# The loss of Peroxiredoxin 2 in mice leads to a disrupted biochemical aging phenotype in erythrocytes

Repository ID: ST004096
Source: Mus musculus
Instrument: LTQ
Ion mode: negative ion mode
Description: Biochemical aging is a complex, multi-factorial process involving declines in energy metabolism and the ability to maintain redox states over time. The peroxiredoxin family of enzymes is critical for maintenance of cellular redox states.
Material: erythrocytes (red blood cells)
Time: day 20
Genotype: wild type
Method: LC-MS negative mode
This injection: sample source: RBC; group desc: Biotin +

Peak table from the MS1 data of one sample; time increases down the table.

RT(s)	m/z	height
380	219.2	1.7e4
380	400.8	7.9e3
380	326.8	6.5e3
380	208.1	5.7e3
380	302.3	5.4e3
380	260.1	4.1e3
380	502.5	3.1e3
380	459.1	2.2e3
380	461.3	2.1e3
380	466.2	2.0e3
380	359.3	1.9e3
380	362.5	1.9e3
380	524.9	1.8e3
380	435.3	1.5e3
380	454.5	1.4e3
380	286.5	7.2e3
380	226.2	5.3e3
380	258.3	5.1e3
380	266.3	4.4e3
380	524.3	3.8e3
380	380.4	3.8e3
380	342.7	3.3e3
380	462.4	3.0e3
380	288.2	2.4e3
380	442.9	2.3e3
380	825.1	1.7e3
380	451.8	1.6e3
380	465.3	1.6e3
380	349.1	1.5e3
380	470.6	1.5e3
380	726.6	1.3e3
380	119.1	1.4e4
380	305.3	3.3e3
380	246.1	3.0e3
380	480.5	3.0e3
380	522.7	2.6e3
380	490.5	2.4e3
380	441.5	2.0e3
380	483.5	2.0e3
380	623.8	1.7e3
